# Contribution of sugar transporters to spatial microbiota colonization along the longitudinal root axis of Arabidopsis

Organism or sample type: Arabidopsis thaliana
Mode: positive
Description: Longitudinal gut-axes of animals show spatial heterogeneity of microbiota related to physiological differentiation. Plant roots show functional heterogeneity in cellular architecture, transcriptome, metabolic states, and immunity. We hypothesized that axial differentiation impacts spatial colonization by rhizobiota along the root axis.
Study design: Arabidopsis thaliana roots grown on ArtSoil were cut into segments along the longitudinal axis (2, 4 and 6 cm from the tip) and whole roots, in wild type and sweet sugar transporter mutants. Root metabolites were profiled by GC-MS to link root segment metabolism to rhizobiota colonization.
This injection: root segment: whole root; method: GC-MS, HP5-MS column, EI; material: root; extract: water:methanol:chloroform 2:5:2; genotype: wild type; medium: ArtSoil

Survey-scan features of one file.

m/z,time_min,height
156.081,13.89,4.6e3
105.033,13.90,5.0e3
66.021,13.92,6.7e3
193.070,13.92,3.6e3
258.226,13.96,6.9e3
145.069,13.96,4.4e3
285.227,13.96,2.6e4
129.039,13.96,1.7e4
204.100,13.96,1.4e4
130.057,13.96,3.7e3
132.057,13.96,3.7e3
174.113,13.96,4.3e3
205.104,13.96,3.9e3
217.098,13.97,3.7e4
191.093,13.98,9.4e3
218.109,13.98,1.3e4
118.075,13.98,4.8e3
189.080,13.99,5.8e3
219.114,13.99,6.3e3
129.071,13.99,5.6e3
231.119,13.99,4.9e3
271.119,13.99,3.8e3
333.139,13.99,3.1e4
292.136,13.99,2.7e4
117.072,13.99,2.0e4
305.142,13.99,9.6e3
143.055,13.99,5.8e3
277.148,13.99,4.8e3
423.189,13.99,3.8e3
218.094,14.03,4.6e3
217.084,14.03,1.9e4
217.080,14.05,1.9e4
89.042,14.07,1.1e4
316.105,14.07,2.4e4
173.066,14.07,1.1e4
172.098,14.07,6.7e3
117.069,14.07,3.6e3
174.113,14.08,3.7e3
379.180,14.14,1.3e4
146.078,14.14,1.2e4
